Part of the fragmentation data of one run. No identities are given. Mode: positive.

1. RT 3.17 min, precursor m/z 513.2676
202.037[4.2]
221.132[4.1]
235.128[5.4]
346.171[4.0]
356.192[4.0]
365.187[4.2]
470.745[3.9]
481.283[5.2]
494.226[4.2]
513.266[100.0]

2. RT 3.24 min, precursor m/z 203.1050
83.998[7.0]
132.049[7.7]
148.125[6.7]
154.082[6.5]
158.067[6.4]
161.073[8.1]
162.972[19.8]
184.077[8.2]
201.166[8.4]
203.104[100.0]

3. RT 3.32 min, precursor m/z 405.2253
193.087[8.9]
198.091[9.4]
215.109[9.4]
289.192[12.8]
341.146[13.4]
361.189[9.1]
380.130[8.6]
403.211[21.1]
403.239[38.6]
405.225[100.0]

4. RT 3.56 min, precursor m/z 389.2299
138.101[9.7]
159.082[9.9]
217.124[13.2]
260.149[9.7]
290.124[11.0]
292.124[10.9]
351.125[9.7]
373.214[11.5]
387.214[11.2]
389.229[100.0]

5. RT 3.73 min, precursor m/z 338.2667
160.882[4.5]
179.962[8.4]
180.156[4.2]
257.981[8.3]
263.152[4.8]
273.143[4.4]
303.228[5.1]
321.177[5.0]
336.241[4.4]
338.268[100.0]

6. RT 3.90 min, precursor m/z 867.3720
169.006[6.9]
171.043[5.8]
285.106[6.1]
437.189[37.9]
453.167[100.0]
453.242[6.3]
454.168[16.0]
455.173[19.3]
456.172[8.1]
594.907[6.0]

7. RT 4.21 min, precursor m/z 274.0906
96.082[18.3]
138.125[15.9]
139.135[100.0]
140.142[50.9]
160.106[11.7]
172.118[13.5]
195.105[14.3]
243.071[28.9]
272.206[14.4]
274.089[49.6]

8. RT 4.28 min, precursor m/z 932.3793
261.081[13.5]
264.047[12.9]
278.101[12.5]
279.096[15.1]
286.112[11.8]
379.034[16.3]
392.173[19.5]
513.215[28.9]
930.312[14.9]
932.383[100.0]

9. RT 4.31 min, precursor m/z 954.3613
274.091[8.9]
306.783[8.6]
387.174[7.8]
414.143[12.2]
561.109[8.3]
684.872[8.1]
739.755[7.9]
743.270[16.0]
952.350[24.0]
954.361[100.0]

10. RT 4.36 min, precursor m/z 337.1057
109.101[9.8]
169.094[10.0]
193.054[10.6]
230.102[11.3]
253.081[10.0]
257.983[11.5]
301.210[12.9]
319.762[12.5]
335.228[15.9]
337.106[100.0]

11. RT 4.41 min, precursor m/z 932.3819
172.114[6.1]
278.096[7.7]
285.106[19.6]
286.112[5.7]
302.131[19.0]
392.177[17.3]
513.216[27.9]
514.215[8.2]
904.384[9.6]
932.380[100.0]

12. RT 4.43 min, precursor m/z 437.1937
121.033[10.0]
131.083[9.6]
215.945[9.3]
278.886[9.3]
296.120[9.5]
359.172[9.1]
435.190[9.0]
435.221[12.3]
435.275[11.1]
437.193[100.0]

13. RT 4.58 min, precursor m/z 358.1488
122.070[5.0]
140.149[3.5]
186.033[23.2]
189.128[3.7]
244.078[6.2]
246.070[4.0]
302.057[3.5]
328.138[4.2]
336.142[4.1]
358.147[100.0]

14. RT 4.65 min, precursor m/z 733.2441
140.143[14.1]
156.137[13.6]
234.034[14.0]
302.014[12.2]
334.143[61.9]
336.142[15.6]
398.087[100.0]
399.094[22.4]
400.088[43.1]
451.655[9.7]

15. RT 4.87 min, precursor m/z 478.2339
136.976[1.6]
205.965[1.5]
290.157[1.7]
292.940[1.6]
315.159[1.4]
392.175[1.4]
399.873[1.6]
408.153[1.7]
476.303[3.6]
478.234[100.0]

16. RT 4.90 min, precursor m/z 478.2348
475.728[0.6]
476.366[0.7]
478.235[100.0]

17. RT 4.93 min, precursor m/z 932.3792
478.233[100.0]
479.235[39.7]
480.231[39.0]
481.233[6.7]
932.376[7.3]

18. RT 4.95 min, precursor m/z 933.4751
478.233[100.0]
479.235[35.9]
480.230[42.8]
481.235[10.5]

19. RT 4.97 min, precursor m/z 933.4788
478.234[100.0]
479.236[28.5]
480.231[34.1]
481.233[7.6]

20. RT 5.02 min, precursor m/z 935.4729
478.234[100.0]
478.318[5.5]
479.234[28.4]
480.230[55.7]
481.236[15.3]

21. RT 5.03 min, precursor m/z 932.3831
278.092[8.0]
302.133[4.1]
478.231[100.0]
479.235[17.8]
480.228[23.3]
494.208[4.2]
514.217[4.0]
583.368[4.1]
932.371[4.2]

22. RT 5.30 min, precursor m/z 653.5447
140.976[10.2]
175.082[9.6]
248.129[9.1]
338.265[100.0]
339.268[26.6]
464.814[11.0]
552.175[10.0]
588.300[9.6]
635.346[11.8]
651.219[10.6]

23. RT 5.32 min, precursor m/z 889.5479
137.098[6.5]
217.114[8.0]
226.956[7.4]
277.204[7.6]
415.022[7.4]
481.201[7.4]
782.733[6.8]
797.450[6.6]
849.260[7.1]
889.554[100.0]

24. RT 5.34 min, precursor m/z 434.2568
153.090[7.2]
186.986[6.4]
296.066[6.9]
305.144[6.9]
338.268[6.2]
394.188[7.0]
401.073[7.2]
423.264[6.5]
431.738[6.6]
434.257[100.0]

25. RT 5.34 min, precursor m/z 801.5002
177.047[3.6]
214.119[3.3]
245.070[3.0]
278.219[3.6]
378.251[3.1]
483.889[3.6]
656.518[4.1]
691.215[3.0]
769.328[3.2]
801.496[100.0]

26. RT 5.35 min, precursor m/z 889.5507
174.023[8.7]
338.265[15.3]
339.271[8.9]
431.240[10.9]
592.271[9.5]
698.775[9.3]
711.713[8.7]
711.872[9.9]
831.778[9.3]
889.547[100.0]

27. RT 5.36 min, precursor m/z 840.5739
327.229[57.5]
347.157[57.5]
430.005[58.7]
431.182[63.8]
489.773[60.0]
527.220[62.5]
566.894[61.2]
770.781[60.0]
790.223[66.3]
840.568[100.0]

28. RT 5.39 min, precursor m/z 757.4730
163.115[1.1]
240.113[1.1]
477.292[1.1]
514.796[1.1]
526.324[1.1]
605.061[1.1]
648.242[1.3]
706.206[1.1]
747.724[1.2]
757.470[100.0]

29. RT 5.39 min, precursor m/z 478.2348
202.082[5.9]
219.138[4.8]
349.177[5.3]
355.719[5.6]
357.079[6.4]
400.228[5.2]
433.291[5.3]
439.331[5.1]
476.297[5.1]
478.233[100.0]

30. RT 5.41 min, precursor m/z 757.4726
226.949[0.7]
287.203[0.6]
290.171[0.5]
419.220[0.7]
435.212[0.6]
507.295[0.5]
674.031[0.6]
753.519[1.0]
754.547[0.6]
757.472[100.0]

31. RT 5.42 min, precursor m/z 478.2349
159.082[4.8]
204.936[5.9]
311.127[5.1]
317.131[5.1]
335.204[4.8]
369.149[4.8]
399.231[4.9]
417.112[5.3]
475.377[5.2]
478.232[100.0]

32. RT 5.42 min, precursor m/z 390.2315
121.064[7.4]
123.117[7.0]
149.030[10.6]
170.084[7.4]
174.070[7.3]
279.195[8.0]
350.130[7.0]
375.346[7.0]
387.222[11.4]
390.229[100.0]

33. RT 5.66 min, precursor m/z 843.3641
281.097[18.2]
362.242[16.9]
367.134[16.9]
395.174[17.1]
453.169[13.2]
471.186[19.1]
481.204[17.2]
643.250[13.6]
653.273[22.9]
843.362[100.0]

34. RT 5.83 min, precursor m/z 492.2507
107.057[27.2]
145.067[28.3]
253.857[26.1]
272.137[26.6]
329.139[25.0]
351.161[25.0]
357.251[26.1]
391.241[25.0]
475.367[31.0]
492.249[100.0]

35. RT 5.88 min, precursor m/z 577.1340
149.024[21.0]
150.037[8.6]
165.094[9.9]
165.137[10.3]
193.048[19.4]
236.139[8.5]
313.223[8.9]
371.162[8.6]
492.542[9.1]
577.132[100.0]

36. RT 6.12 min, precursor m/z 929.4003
196.964[9.7]
270.162[9.3]
367.135[15.7]
395.168[23.3]
481.207[18.3]
643.257[12.3]
653.270[12.3]
740.310[12.7]
825.361[12.5]
929.397[100.0]

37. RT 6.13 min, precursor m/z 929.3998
281.096[9.7]
385.144[16.7]
395.167[9.8]
453.173[12.9]
481.208[29.3]
482.210[11.4]
557.223[17.4]
568.236[10.9]
653.287[20.7]
929.402[100.0]

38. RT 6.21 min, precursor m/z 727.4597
159.077[8.2]
161.127[6.0]
203.148[7.0]
273.144[8.5]
362.242[8.6]
439.094[6.2]
626.873[7.3]
634.289[8.6]
725.409[7.4]
727.458[100.0]

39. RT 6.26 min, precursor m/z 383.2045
157.812[9.1]
165.094[10.6]
213.171[10.5]
301.140[40.2]
301.190[9.1]
302.145[15.0]
303.148[32.8]
363.303[15.0]
381.125[9.1]
383.204[100.0]

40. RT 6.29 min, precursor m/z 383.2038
211.144[9.4]
261.044[9.4]
271.149[8.7]
301.143[20.0]
302.141[15.8]
303.149[11.3]
339.062[6.1]
363.111[6.5]
381.124[17.2]
383.203[100.0]

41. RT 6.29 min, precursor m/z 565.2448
288.933[10.4]
301.138[11.7]
483.176[9.3]
520.233[11.8]
521.219[20.7]
522.225[13.4]
537.245[11.0]
547.240[9.6]
550.219[11.0]
565.245[100.0]

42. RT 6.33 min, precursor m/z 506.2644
138.096[3.6]
164.109[16.3]
166.087[5.0]
179.057[4.0]
183.120[5.4]
188.068[9.4]
192.102[17.0]
210.110[5.1]
434.237[7.3]
506.265[100.0]

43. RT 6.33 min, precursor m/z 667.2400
390.296[13.6]
551.228[15.2]
563.195[13.3]
565.212[13.5]
578.221[18.1]
580.233[28.2]
581.239[13.5]
582.244[28.5]
665.225[34.4]
667.243[100.0]

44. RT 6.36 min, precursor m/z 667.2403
551.228[22.4]
553.247[19.9]
554.249[11.9]
561.213[13.3]
565.210[25.0]
580.230[33.7]
581.236[18.2]
582.245[50.6]
665.220[13.8]
667.240[100.0]

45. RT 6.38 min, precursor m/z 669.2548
539.222[3.9]
553.246[7.7]
565.208[3.0]
567.223[11.0]
568.227[4.5]
580.231[3.5]
582.245[14.8]
583.252[6.9]
667.239[25.6]
669.255[100.0]

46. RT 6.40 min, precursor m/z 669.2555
532.205[6.8]
537.248[7.5]
553.244[12.5]
554.250[8.1]
567.224[12.0]
568.234[9.2]
582.243[19.5]
583.253[13.8]
667.237[25.3]
669.258[100.0]

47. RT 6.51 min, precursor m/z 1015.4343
395.173[18.0]
453.161[13.4]
471.181[9.3]
481.207[18.7]
567.234[12.4]
644.267[9.5]
728.535[10.0]
729.306[8.9]
826.341[8.5]
1015.439[100.0]

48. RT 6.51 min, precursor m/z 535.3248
156.147[11.8]
210.157[9.3]
234.144[9.9]
236.158[11.2]
284.059[10.1]
373.210[9.9]
427.266[9.5]
497.311[9.3]
532.323[12.6]
535.321[100.0]

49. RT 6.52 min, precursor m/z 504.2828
45.046[8.5]
174.097[8.5]
177.090[7.8]
177.114[10.1]
190.123[7.9]
327.136[9.3]
346.687[10.6]
358.993[9.2]
378.194[10.4]
504.282[100.0]

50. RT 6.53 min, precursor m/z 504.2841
141.024[7.7]
159.080[7.6]
320.208[9.5]
372.088[8.2]
384.860[7.6]
406.801[11.4]
441.709[8.1]
485.349[9.2]
486.353[8.4]
504.285[100.0]

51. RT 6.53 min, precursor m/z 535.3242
124.043[9.3]
147.115[9.1]
186.084[8.4]
239.150[8.4]
379.189[9.5]
386.713[11.2]
392.846[10.6]
398.272[10.4]
463.276[9.1]
535.324[100.0]

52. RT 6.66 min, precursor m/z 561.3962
109.104[11.5]
151.070[9.7]
248.113[9.7]
301.943[10.8]
320.154[10.4]
330.874[11.7]
360.211[10.2]
420.309[10.2]
441.658[10.0]
561.394[100.0]

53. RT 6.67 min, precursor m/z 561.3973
301.142[5.9]
341.213[6.2]
405.025[5.6]
424.902[8.0]
492.919[6.0]
520.039[6.1]
552.442[5.4]
556.706[5.7]
559.268[5.8]
561.396[100.0]

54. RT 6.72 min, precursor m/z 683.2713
533.225[2.8]
553.246[5.4]
554.253[3.5]
567.224[8.4]
568.230[2.7]
582.249[16.3]
583.252[11.5]
584.252[3.5]
681.371[3.6]
683.271[100.0]

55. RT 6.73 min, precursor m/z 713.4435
123.067[9.1]
173.043[10.8]
193.120[9.5]
234.114[15.3]
367.145[8.6]
436.850[8.4]
439.312[8.8]
600.362[39.8]
615.678[8.9]
713.447[100.0]

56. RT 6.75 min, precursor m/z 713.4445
212.114[4.2]
303.193[4.4]
315.238[4.1]
320.282[4.4]
600.360[27.9]
601.367[7.5]
613.390[5.6]
710.638[7.3]
711.430[5.0]
713.446[100.0]

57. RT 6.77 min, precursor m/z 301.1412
133.103[12.9]
173.135[18.7]
175.140[13.7]
213.160[12.7]
217.149[10.2]
253.193[10.5]
255.212[21.7]
283.200[13.3]
299.192[10.8]
301.142[100.0]

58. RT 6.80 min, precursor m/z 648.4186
250.179[3.9]
296.179[6.3]
297.184[5.8]
302.148[4.0]
366.296[5.3]
367.301[6.9]
389.269[4.0]
393.237[15.0]
394.239[6.0]
648.420[100.0]

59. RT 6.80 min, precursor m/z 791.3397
234.110[8.8]
235.111[6.5]
367.297[7.3]
676.254[40.0]
677.258[11.6]
678.253[31.3]
679.260[25.7]
680.256[10.0]
789.340[84.3]
791.341[100.0]

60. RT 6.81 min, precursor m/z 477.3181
174.063[4.9]
198.164[5.1]
293.057[5.3]
336.174[5.4]
366.297[13.2]
441.241[5.1]
464.202[7.2]
474.327[6.4]
475.343[13.5]
477.320[100.0]

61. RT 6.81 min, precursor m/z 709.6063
366.297[100.0]
367.303[25.4]
707.405[5.0]
707.483[4.7]

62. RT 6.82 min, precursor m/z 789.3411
234.111[5.7]
352.052[5.0]
579.200[6.8]
603.327[4.7]
676.257[36.6]
677.258[11.0]
678.255[43.8]
679.259[14.1]
680.259[7.6]
789.341[100.0]

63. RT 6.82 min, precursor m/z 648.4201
101.116[3.0]
278.178[3.5]
296.186[4.9]
301.139[3.1]
366.294[4.4]
367.296[4.2]
393.235[6.3]
394.241[7.2]
605.190[3.2]
648.418[100.0]

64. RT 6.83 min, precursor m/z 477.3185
155.067[8.1]
327.107[4.1]
336.120[4.5]
340.281[4.1]
366.294[10.3]
367.305[5.5]
414.232[4.5]
435.064[4.5]
467.269[4.5]
477.320[100.0]

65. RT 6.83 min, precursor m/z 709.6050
212.109[10.4]
227.127[12.6]
337.295[10.4]
363.176[11.4]
365.142[9.8]
366.300[100.0]
367.301[22.1]
368.898[11.8]
600.379[13.9]
626.261[10.4]

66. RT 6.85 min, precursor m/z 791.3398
234.112[11.8]
354.047[10.1]
579.198[7.3]
676.259[32.6]
677.263[16.3]
678.255[59.9]
679.256[19.5]
689.289[7.2]
789.341[100.0]
791.340[99.0]

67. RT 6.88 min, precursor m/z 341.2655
106.087[20.4]
155.109[8.6]
264.209[7.9]
277.187[7.7]
283.187[9.9]
285.142[8.0]
297.245[8.0]
301.144[18.2]
326.301[8.5]
341.266[100.0]

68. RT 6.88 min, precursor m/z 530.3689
135.117[11.6]
209.122[11.9]
242.119[12.4]
283.220[12.8]
307.181[11.6]
364.674[12.4]
370.175[11.9]
427.327[12.8]
513.346[15.4]
530.364[100.0]

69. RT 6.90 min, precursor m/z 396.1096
165.836[11.4]
172.115[21.4]
209.115[7.9]
218.104[100.0]
219.103[12.4]
220.099[19.5]
234.973[8.7]
271.153[11.7]
295.895[8.6]
396.110[56.6]

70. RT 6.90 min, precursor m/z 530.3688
87.049[18.7]
109.062[13.3]
119.051[17.9]
173.116[13.0]
233.186[15.8]
359.207[15.6]
423.194[14.4]
444.952[14.4]
527.389[28.0]
530.367[100.0]

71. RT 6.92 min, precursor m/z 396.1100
116.055[14.9]
172.117[55.7]
196.112[13.4]
218.102[100.0]
219.106[17.7]
220.089[12.7]
222.987[19.1]
271.152[20.8]
335.269[14.4]
396.112[95.7]

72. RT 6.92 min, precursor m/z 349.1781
131.088[8.6]
166.085[7.6]
212.996[9.1]
252.240[7.7]
292.161[9.7]
309.204[45.6]
310.201[10.7]
316.150[10.6]
333.283[18.9]
349.178[100.0]

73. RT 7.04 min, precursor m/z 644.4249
123.042[7.1]
331.164[7.5]
354.388[7.0]
419.288[36.5]
420.289[8.6]
431.320[9.1]
432.325[9.6]
475.308[7.9]
642.918[6.8]
644.423[100.0]

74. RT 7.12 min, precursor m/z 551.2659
173.130[9.9]
198.049[9.5]
228.926[8.7]
397.196[8.7]
422.208[11.6]
430.777[9.5]
523.264[10.3]
533.255[17.1]
549.252[11.6]
551.266[100.0]

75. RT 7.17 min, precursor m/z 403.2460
225.164[3.7]
228.115[4.1]
270.814[3.8]
340.376[4.4]
351.088[4.3]
362.697[3.8]
364.963[4.0]
374.214[4.7]
385.372[4.1]
403.245[100.0]

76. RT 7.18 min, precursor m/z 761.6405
131.079[7.9]
211.116[8.4]
226.944[7.8]
380.139[7.9]
392.316[100.0]
393.316[33.7]
394.324[10.2]
486.311[7.9]
579.339[8.9]
583.302[7.9]

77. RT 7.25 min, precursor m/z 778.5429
316.100[9.3]
375.250[10.2]
376.317[54.6]
377.320[19.7]
378.320[15.0]
412.277[8.2]
418.674[9.0]
425.213[100.0]
426.216[28.2]
441.183[13.8]

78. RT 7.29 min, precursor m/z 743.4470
273.149[22.6]
329.165[10.7]
370.210[12.4]
371.212[9.7]
381.205[32.5]
382.203[11.1]
396.225[52.7]
397.232[18.0]
425.212[14.7]
743.448[100.0]

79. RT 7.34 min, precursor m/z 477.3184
149.137[6.7]
181.125[10.2]
241.191[7.1]
276.053[6.6]
392.874[6.9]
440.238[7.1]
464.206[7.0]
475.296[10.1]
475.799[6.7]
477.316[100.0]

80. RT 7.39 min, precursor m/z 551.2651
421.214[10.4]
461.232[11.5]
463.212[22.2]
464.220[11.8]
517.223[10.4]
523.270[23.5]
533.263[12.1]
534.233[11.0]
549.258[39.6]
551.264[100.0]

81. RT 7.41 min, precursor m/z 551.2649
280.171[4.5]
326.143[4.6]
426.221[5.5]
461.230[6.9]
463.221[10.8]
505.260[4.7]
506.260[5.9]
549.246[19.6]
549.347[10.4]
551.266[100.0]

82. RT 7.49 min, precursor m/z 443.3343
162.093[7.9]
239.063[7.9]
315.167[9.4]
359.222[10.3]
363.672[8.2]
374.106[9.0]
403.296[8.6]
424.026[9.2]
440.331[8.9]
443.332[100.0]

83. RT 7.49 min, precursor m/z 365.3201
119.087[8.7]
133.066[8.8]
142.075[11.1]
143.083[10.4]
157.101[32.4]
159.114[20.5]
165.069[8.5]
269.172[8.7]
320.760[8.7]
365.320[100.0]

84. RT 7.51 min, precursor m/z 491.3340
187.089[7.6]
254.140[7.5]
337.162[10.8]
352.764[7.9]
358.152[9.3]
392.328[8.5]
452.320[9.0]
471.239[8.6]
489.322[17.8]
491.333[100.0]

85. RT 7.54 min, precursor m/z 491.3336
133.108[8.4]
208.064[9.4]
226.135[8.4]
406.207[9.9]
417.706[9.4]
425.208[10.8]
466.133[8.9]
489.320[18.1]
489.814[8.5]
491.332[100.0]

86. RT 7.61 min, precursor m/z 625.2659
319.228[12.9]
344.180[14.5]
374.303[11.2]
451.212[11.7]
459.216[12.6]
479.209[14.9]
533.221[27.3]
534.224[18.4]
607.253[27.1]
625.265[100.0]

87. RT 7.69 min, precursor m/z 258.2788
133.099[7.9]
162.963[7.9]
171.116[6.9]
173.132[6.5]
175.109[6.6]
179.066[6.8]
215.104[7.1]
256.149[8.1]
256.262[100.0]
258.280[17.7]

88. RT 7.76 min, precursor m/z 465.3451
206.125[8.3]
251.176[8.7]
299.145[9.7]
320.200[8.0]
365.153[8.7]
402.804[8.5]
407.234[8.3]
444.738[10.4]
463.301[10.2]
465.346[100.0]

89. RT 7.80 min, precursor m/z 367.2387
156.135[5.4]
213.136[3.2]
275.345[3.4]
290.239[2.8]
298.224[3.3]
325.211[11.3]
327.234[4.2]
345.213[3.4]
365.192[4.1]
367.239[100.0]

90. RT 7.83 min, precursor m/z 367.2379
145.953[4.6]
201.139[4.7]
280.144[6.0]
291.186[4.9]
322.676[4.6]
325.215[10.5]
326.216[5.9]
327.233[5.8]
365.275[7.4]
367.238[100.0]

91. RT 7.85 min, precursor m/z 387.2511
217.118[51.8]
257.154[13.4]
258.160[100.0]
259.161[14.0]
275.163[16.2]
299.162[70.8]
300.165[14.2]
336.322[10.6]
369.244[13.0]
387.248[51.1]

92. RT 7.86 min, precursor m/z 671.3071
551.222[8.2]
579.254[27.9]
597.273[9.2]
598.273[10.1]
607.249[15.1]
651.280[11.1]
653.305[11.7]
669.309[9.6]
669.389[14.0]
671.306[100.0]

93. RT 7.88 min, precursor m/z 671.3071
549.246[6.2]
551.229[6.9]
553.233[6.8]
563.271[6.5]
579.259[10.9]
580.265[8.5]
599.287[5.7]
607.258[8.8]
653.308[6.9]
671.308[100.0]

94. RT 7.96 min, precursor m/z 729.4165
161.137[8.8]
191.128[8.8]
216.083[8.3]
265.135[8.1]
374.313[8.1]
494.253[9.2]
665.943[10.2]
727.446[10.0]
727.551[10.0]
729.419[100.0]

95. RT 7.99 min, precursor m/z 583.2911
402.700[10.7]
469.688[11.1]
483.283[16.0]
495.234[13.6]
536.231[17.9]
537.241[12.8]
551.260[19.0]
552.253[12.8]
555.300[11.3]
583.291[100.0]

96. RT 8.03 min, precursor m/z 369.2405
117.077[9.8]
177.047[10.0]
181.100[10.8]
197.131[10.0]
294.049[12.5]
305.912[10.0]
327.231[23.3]
328.241[16.1]
367.290[11.7]
369.239[100.0]

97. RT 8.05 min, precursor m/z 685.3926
189.090[6.8]
219.128[8.4]
226.955[6.8]
268.099[7.8]
319.119[7.3]
350.891[7.0]
424.211[7.1]
437.341[7.0]
578.238[7.8]
685.390[100.0]

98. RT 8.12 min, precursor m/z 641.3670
226.950[1.7]
271.121[1.2]
333.239[2.2]
376.325[1.1]
519.244[1.1]
637.621[1.2]
638.426[1.6]
639.263[1.9]
639.389[1.6]
641.366[100.0]

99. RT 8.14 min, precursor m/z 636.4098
97.100[46.3]
149.058[100.0]
149.089[57.3]
226.951[60.9]
275.124[49.1]
333.238[80.0]
363.930[53.6]
394.334[50.0]
550.217[81.8]
634.460[84.5]

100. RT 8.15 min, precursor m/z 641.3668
191.093[1.5]
226.949[1.6]
369.203[1.4]
509.303[1.3]
529.245[1.7]
637.403[1.4]
638.268[2.3]
639.276[3.6]
639.416[1.7]
641.366[100.0]

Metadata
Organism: Cyanobacteria
Acquired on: maXis
Preparation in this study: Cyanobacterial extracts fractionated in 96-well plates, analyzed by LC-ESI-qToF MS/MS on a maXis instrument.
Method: LC-ESI-qToF MS/MS, maXis
Study: Cyanobacteria
